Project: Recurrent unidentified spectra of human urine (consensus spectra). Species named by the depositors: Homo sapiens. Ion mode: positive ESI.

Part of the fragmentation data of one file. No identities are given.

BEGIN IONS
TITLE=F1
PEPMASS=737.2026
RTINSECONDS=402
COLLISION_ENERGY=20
218.0423 25
380.0403 103
380.0956 999
END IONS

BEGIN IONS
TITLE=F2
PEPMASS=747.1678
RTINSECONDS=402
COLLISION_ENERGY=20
86.0424 21
182.0870 32
198.0588 999
209.2131 33
254.1769 33
297.7511 33
311.7585 32
375.7470 36
376.1422 24
426.2258 29
451.4798 31
512.6953 33
545.5381 33
630.5713 35
697.6813 38
END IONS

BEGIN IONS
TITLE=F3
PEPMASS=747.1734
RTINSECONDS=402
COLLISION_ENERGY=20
198.0585 999
374.0915 37
END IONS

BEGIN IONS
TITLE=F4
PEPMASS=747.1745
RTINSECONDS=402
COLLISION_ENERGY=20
198.0588 999
374.0914 46
END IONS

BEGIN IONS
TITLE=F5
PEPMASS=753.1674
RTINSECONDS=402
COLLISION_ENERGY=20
339.0861 24
396.0608 999
414.0722 32
591.0607 27
591.1155 25
END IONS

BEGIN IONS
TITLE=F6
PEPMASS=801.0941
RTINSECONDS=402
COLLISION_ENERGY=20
61.0723 31
178.2254 97
220.0406 32
269.9887 36
299.0421 30
311.9996 77
325.9792 33
428.0105 180
428.0423 38
442.2174 32
448.9936 48
449.0296 999
473.9542 32
508.3990 32
524.7818 36
622.0703 31
695.1778 29
794.2579 35
END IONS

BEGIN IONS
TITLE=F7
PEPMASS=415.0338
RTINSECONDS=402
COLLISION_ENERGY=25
114.0658 25
181.0607 23
193.0057 78
206.9852 66
209.0006 398
231.0214 51
237.0183 42
238.1071 66
239.0892 29
252.9905 26
255.0290 32
270.0322 131
288.0429 77
300.0426 99
309.0428 23
325.0383 75
327.0538 999
328.0568 121
341.1021 40
372.9324 22
END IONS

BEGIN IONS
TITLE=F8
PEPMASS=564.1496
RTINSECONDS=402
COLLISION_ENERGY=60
56.9647 39
60.9947 31
124.9048 27
142.0175 79
142.8506 34
151.0063 30
151.0393 34
160.0278 103
167.0042 25
183.0331 42
184.0645 53
185.0486 67
192.0330 114
203.0337 82
205.0651 45
206.0489 43
210.0438 999
211.0283 134
217.0653 35
228.0544 251
229.0383 54
250.0755 60
259.0755 44
277.0861 220
278.0701 62
290.0439 24
295.0964 281
296.0811 40
304.2686 23
307.2116 31
313.1077 55
398.6598 33
439.9680 35
508.9403 38
533.6769 33
560.3821 35
END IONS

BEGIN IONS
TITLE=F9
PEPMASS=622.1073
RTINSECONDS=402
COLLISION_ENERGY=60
56.9647 36
70.0652 22
151.0390 99
175.9787 24
184.0044 26
193.9888 176
194.0121 21
199.0273 22
208.0278 62
209.0123 147
211.9991 598
219.0177 27
224.0232 28
226.0379 21
227.0226 728
230.0093 110
234.0075 25
238.0387 397
241.0252 23
242.0338 104
245.0331 142
256.0491 999
274.0598 143
282.0277 135
300.0386 100
446.4198 20
559.7711 21
END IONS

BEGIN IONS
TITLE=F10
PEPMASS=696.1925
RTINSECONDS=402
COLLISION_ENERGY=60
56.9648 41
142.0176 95
160.0283 116
167.0379 32
176.0023 22
183.0329 59
184.0643 48
185.0486 57
192.0332 184
193.0172 21
194.0125 48
201.0430 38
202.0748 45
203.0340 33
203.0588 30
205.0646 29
206.0489 55
208.0278 47
210.0438 999
211.0276 85
219.0179 35
223.0757 20
228.0541 197
234.0076 29
250.0751 35
251.1065 35
252.0176 38
259.0757 48
277.0857 226
278.0703 62
295.0968 315
296.0807 33
313.1078 54
END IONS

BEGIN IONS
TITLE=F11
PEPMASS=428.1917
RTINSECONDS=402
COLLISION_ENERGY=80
56.9647 88
57.0244 24
84.0443 40
90.9478 38
95.0490 34
96.0031 46
108.0447 34
111.0263 160
113.0470 34
120.0891 37
123.0441 192
123.9977 57
126.1328 40
129.0974 32
144.9584 38
157.0317 39
180.0473 60
180.9823 49
184.9590 123
187.1954 34
194.9435 50
212.9542 999
212.9856 37
213.9571 50
230.9644 43
254.9652 178
281.2317 34
315.9603 35
END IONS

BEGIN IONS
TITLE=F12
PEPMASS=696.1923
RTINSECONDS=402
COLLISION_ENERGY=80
56.9649 401
74.9752 28
124.0072 31
128.9859 29
137.0273 110
139.0065 40
142.0176 264
150.0074 31
151.0066 45
155.0379 91
157.0172 60
160.0282 323
165.0223 96
167.0379 57
169.0168 49
175.0281 30
176.0020 56
183.0329 401
184.0646 50
185.0485 79
190.0178 54
192.0332 178
194.0123 105
201.0436 232
202.0753 47
203.0494 37
205.0647 61
206.0490 113
208.0284 125
210.0438 999
211.0282 45
219.0544 32
224.0599 30
226.0392 37
228.0545 237
631.7206 29
END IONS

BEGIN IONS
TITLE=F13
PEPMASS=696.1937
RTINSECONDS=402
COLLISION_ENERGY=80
56.9650 498
70.0652 58
91.1085 57
98.9756 71
103.0013 52
123.0119 52
135.9847 30
137.0272 148
142.0175 273
148.9949 54
155.0377 109
157.0169 70
160.0283 353
165.0223 145
176.0022 64
183.0330 479
184.0639 93
185.0488 109
192.0334 168
194.0126 108
201.0435 229
201.9630 49
203.0323 50
206.0486 137
208.0282 186
210.0438 999
217.0645 68
219.0179 79
226.0389 94
228.0545 182
228.9347 53
268.7950 51
326.2256 58
490.4089 52
505.9193 47
609.6954 53
END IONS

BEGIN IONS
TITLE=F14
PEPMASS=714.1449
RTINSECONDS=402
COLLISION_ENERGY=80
56.9649 234
73.0248 26
86.0601 42
151.0385 138
151.0501 72
165.9933 73
175.9777 38
182.9963 33
184.0042 134
192.9807 227
193.9887 368
199.0274 35
200.9790 28
206.9965 67
209.0121 39
210.9914 287
211.0150 32
211.9991 999
213.0064 52
226.0147 34
227.0225 172
230.0093 240
241.0258 72
245.0328 45
317.9473 31
461.3492 21
475.4783 33
549.2990 28
589.1503 33
695.1412 30
END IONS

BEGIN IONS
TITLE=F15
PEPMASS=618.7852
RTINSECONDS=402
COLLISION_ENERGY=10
82.9601 50
98.0836 61
190.0369 59
191.8640 57
304.9937 57
476.6564 56
506.0421 66
604.1680 62
618.7824 999
END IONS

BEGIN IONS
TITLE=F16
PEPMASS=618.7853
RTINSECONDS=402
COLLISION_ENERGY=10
56.8995 21
65.0959 36
73.9777 25
93.9058 35
111.0030 35
138.0224 33
225.8268 19
233.0506 35
233.7553 35
275.9003 35
309.0773 31
374.2271 38
378.4415 35
380.3495 34
519.9672 37
618.7845 999
END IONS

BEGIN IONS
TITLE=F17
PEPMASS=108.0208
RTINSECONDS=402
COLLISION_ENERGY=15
52.0310 50
80.0260 27
80.0498 13
98.0366 155
108.0209 999
END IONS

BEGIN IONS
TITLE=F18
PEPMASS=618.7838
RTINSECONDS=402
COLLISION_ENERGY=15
83.0441 20
115.9358 26
167.1127 37
169.0601 38
186.0880 63
193.0708 33
270.9620 36
286.1400 55
320.6574 36
358.0558 37
379.4119 39
422.6890 33
483.0373 33
493.5012 22
509.3297 20
514.2359 66
618.7834 999
END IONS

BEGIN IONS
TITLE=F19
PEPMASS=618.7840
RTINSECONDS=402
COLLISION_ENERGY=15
66.0667 31
123.0261 49
186.0871 105
195.7790 67
243.1916 53
246.1408 53
248.7618 55
286.1389 135
316.2993 30
363.7787 35
419.4159 54
556.0071 58
618.7826 999
END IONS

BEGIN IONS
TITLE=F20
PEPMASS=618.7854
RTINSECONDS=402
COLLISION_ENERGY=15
55.0410 59
138.0219 102
172.1330 109
186.0876 110
284.0859 63
286.1396 112
352.1251 55
389.4342 66
434.0571 59
444.8417 56
461.4245 57
514.2410 63
600.0995 67
602.6069 55
618.7836 999
END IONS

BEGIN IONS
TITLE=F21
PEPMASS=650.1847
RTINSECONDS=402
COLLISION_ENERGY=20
105.0386 21
277.0965 999
285.9718 23
295.1068 26
355.3801 23
428.9356 20
453.1288 56
474.0103 21
516.8965 22
650.1807 107
END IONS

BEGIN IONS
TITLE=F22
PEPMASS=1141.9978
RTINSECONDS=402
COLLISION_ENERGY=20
113.8918 56
157.8658 65
178.2162 108
178.2264 200
186.0876 63
189.0873 999
218.0417 56
242.1141 75
243.1089 269
257.1248 149
260.1238 134
269.1246 70
286.1510 171
296.1353 171
314.1463 310
344.1567 58
380.0953 76
384.2007 53
386.1681 183
394.9362 62
400.1473 117
407.2175 56
445.2042 104
479.1950 68
503.2496 55
514.2239 266
566.5933 53
675.0866 56
702.3066 115
726.9452 64
738.4150 60
808.6157 58
879.2343 55
979.6254 54
992.1535 54
1085.1351 56
END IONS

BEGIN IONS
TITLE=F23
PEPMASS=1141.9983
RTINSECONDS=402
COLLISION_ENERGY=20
86.0602 48
97.0998 42
143.8245 42
162.0999 43
178.1944 47
178.2075 103
186.0880 57
188.1036 51
189.0874 999
190.0905 50
242.1136 51
243.1091 302
251.7827 44
257.1247 118
258.1270 49
260.1245 100
268.1404 71
269.1247 57
286.1514 141
296.1351 201
297.1189 52
314.1466 377
344.1579 62
368.1581 50
386.1682 176
400.1471 103
401.1776 49
439.9499 42
445.2059 85
460.2119 46
514.2268 193
598.4547 45
702.3029 51
963.3162 44
999.3837 48
1052.0804 47
END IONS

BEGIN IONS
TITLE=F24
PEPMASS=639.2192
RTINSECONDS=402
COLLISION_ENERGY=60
70.0651 58
98.9748 46
102.8769 30
110.0226 45
114.9742 43
122.8514 25
150.9693 44
160.0280 62
163.0748 45
168.8919 44
175.1704 24
192.0329 102
198.1488 37
202.0750 45
210.0438 501
211.0277 77
228.0543 131
264.8518 42
277.0861 402
278.0698 119
293.0805 42
295.0965 999
296.0805 89
298.9121 44
302.8660 50
313.1077 188
343.1837 30
361.7365 43
383.0829 38
448.6827 43
535.8671 46
END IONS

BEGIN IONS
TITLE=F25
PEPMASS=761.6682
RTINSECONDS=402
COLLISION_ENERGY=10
107.8462 51
116.9077 52
140.9890 49
189.0874 999
190.0912 77
283.9235 52
659.3280 51
747.9802 49
759.7969 53
END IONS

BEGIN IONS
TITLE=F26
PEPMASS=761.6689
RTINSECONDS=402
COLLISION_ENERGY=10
189.0874 999
190.0910 72
END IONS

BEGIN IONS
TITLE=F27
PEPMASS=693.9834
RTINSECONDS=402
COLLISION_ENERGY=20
62.0684 32
82.9160 22
86.8803 20
97.8592 22
117.9063 26
159.0762 97
187.0715 150
199.0707 44
228.0975 46
242.1134 54
244.0929 999
245.0960 38
247.1877 39
248.7608 39
270.1080 42
287.1350 149
291.8636 32
315.1300 710
315.8785 21
316.1318 50
342.8515 37
351.1961 40
383.7357 36
399.6897 216
434.4201 34
515.6931 40
552.4442 32
584.3841 40
589.2760 135
589.6110 52
END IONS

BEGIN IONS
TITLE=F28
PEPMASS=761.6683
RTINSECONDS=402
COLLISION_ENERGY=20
86.0601 54
178.2273 50
189.0872 999
190.0904 45
243.1100 27
314.1464 41
403.0611 35
514.2289 21
END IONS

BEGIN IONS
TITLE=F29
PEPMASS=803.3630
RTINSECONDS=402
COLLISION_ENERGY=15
56.0536 41
67.0355 68
67.0673 66
71.9492 68
152.0438 62
209.0761 67
233.0567 66
233.1416 38
246.9122 72
381.9243 45
408.7618 59
421.2205 71
508.2567 65
511.7236 70
525.3886 68
733.9172 65
776.7196 64
792.6145 70
803.3616 999
END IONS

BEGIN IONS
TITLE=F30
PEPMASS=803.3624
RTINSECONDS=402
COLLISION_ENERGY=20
60.0415 51
70.0652 139
76.0642 103
97.8756 86
295.7063 97
310.3182 90
359.0669 91
394.3969 72
404.4819 108
413.7685 101
415.9626 96
451.0278 155
462.7055 85
575.0610 84
601.4489 105
626.4348 100
704.1283 94
781.8607 89
803.3646 999
END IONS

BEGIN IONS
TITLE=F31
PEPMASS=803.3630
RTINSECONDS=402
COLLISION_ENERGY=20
70.0652 269
72.8813 51
112.8701 92
119.9632 90
144.1332 100
153.0619 45
170.8853 86
173.8671 88
191.9232 90
352.3075 101
481.1450 94
521.1789 101
533.7830 95
579.9475 90
600.6312 92
633.2502 83
646.6595 109
665.4564 91
803.3624 999
END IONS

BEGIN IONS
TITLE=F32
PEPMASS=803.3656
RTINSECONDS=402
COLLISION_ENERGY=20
52.0811 43
61.0864 74
70.0650 81
118.1539 67
220.0402 83
271.0612 77
296.8627 83
396.3904 67
451.0297 201
452.0320 79
464.5635 85
613.5329 87
640.3203 81
641.8068 64
655.0557 88
663.4156 84
695.0558 87
784.9895 79
803.3632 999
END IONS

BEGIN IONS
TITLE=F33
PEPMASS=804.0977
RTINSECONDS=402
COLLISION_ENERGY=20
67.0204 45
87.0937 50
111.0192 38
130.8863 63
175.0542 50
229.8712 43
255.7348 49
322.8762 47
336.9495 60
354.0634 49
424.4894 52
430.0138 62
431.0119 172
442.1237 35
451.0293 218
452.0284 999
502.3110 44
520.2405 47
532.4142 51
594.8342 34
608.3817 50
639.4932 44
749.4599 53
END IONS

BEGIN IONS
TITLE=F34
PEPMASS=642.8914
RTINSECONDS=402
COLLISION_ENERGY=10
59.0814 27
71.9761 27
87.9518 28
100.9672 19
104.0170 16
136.0430 25
138.8997 27
185.2185 31
185.9801 25
193.2184 23
197.0904 20
198.0586 150
216.7774 27
236.7741 28
236.9836 19
246.3048 28
327.3470 25
344.0746 15
344.7779 27
369.6702 25
375.9535 28
431.9734 27
446.7092 32
456.8451 26
639.2906 31
642.8913 999
END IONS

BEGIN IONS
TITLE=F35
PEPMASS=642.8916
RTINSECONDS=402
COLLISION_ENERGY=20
52.0359 48
67.9312 46
70.0651 82
74.0493 25
79.9196 31
89.0943 45
116.0706 76
130.8849 49
164.0708 43
178.2275 93
199.2044 42
306.2653 49
312.3138 26
317.7121 39
335.3936 49
456.3382 56
479.9060 48
525.8645 50
552.7892 46
554.7886 46
610.9377 45
635.9806 43
642.8918 999
END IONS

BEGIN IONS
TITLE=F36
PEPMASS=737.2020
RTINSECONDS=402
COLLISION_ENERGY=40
120.8796 35
126.0550 38
128.0391 22
138.0551 48
185.0422 108
206.9930 41
207.9912 39
215.8510 40
218.0424 999
323.0612 62
380.0395 65
380.0955 482
382.3035 36
446.7468 35
532.3392 36
558.3550 39
573.7816 38
END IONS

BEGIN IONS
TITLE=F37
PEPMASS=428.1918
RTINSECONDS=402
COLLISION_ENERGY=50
81.0700 31
85.0285 24
108.0445 28
109.0649 30
120.0812 24
123.0441 167
123.9983 25
137.0597 72
157.0322 49
180.0478 999
181.0506 34
191.1067 54
212.9542 125
214.9852 37
223.9998 56
225.0083 73
230.9650 69
234.9928 52
237.9627 33
245.9888 37
252.1229 29
254.9649 371
255.9725 55
268.9805 62
269.9882 354
272.9753 756
277.0036 51
277.9815 37
278.9650 26
286.9903 29
293.9881 36
295.0146 30
296.9753 64
311.9990 40
313.0187 28
324.0000 27
END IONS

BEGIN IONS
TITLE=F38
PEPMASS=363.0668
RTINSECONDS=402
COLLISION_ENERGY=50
83.0604 21
84.0443 45
86.0965 21
116.9661 38
143.0695 21
144.9809 50
162.9909 24
165.0021 24
165.9974 21
181.9927 59
205.0172 29
216.0130 22
223.0277 25
225.0234 47
234.0240 999
239.0595 27
244.8875 21
247.0263 20
247.0552 29
252.0347 94
260.0400 21
261.0468 22
265.0384 67
299.0509 48
342.0582 20
END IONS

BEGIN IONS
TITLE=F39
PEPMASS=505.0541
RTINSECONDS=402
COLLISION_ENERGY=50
70.0651 27
84.0443 27
84.0807 23
86.0963 27
137.0593 34
141.0546 31
149.0469 72
150.0549 87
151.0390 833
164.0706 999
178.0858 56
178.2247 25
196.9898 75
208.0052 47
208.9534 96
219.9690 36
236.0000 32
254.0108 276
268.0255 27
272.9847 78
288.0073 33
295.9764 29
299.9707 34
313.9867 88
330.0066 41
331.9977 43
345.0285 78
354.0063 57
355.9847 73
358.0012 27
370.0006 53
371.0080 159
372.0161 193
384.0403 25
386.0318 83
402.0503 196
END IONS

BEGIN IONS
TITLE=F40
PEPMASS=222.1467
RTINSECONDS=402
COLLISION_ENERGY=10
88.0391 37
107.0486 44
130.0487 60
139.9622 53
157.9726 23
175.1102 557
181.0457 78
181.0704 999
187.1101 22
204.1366 567
222.1465 44
END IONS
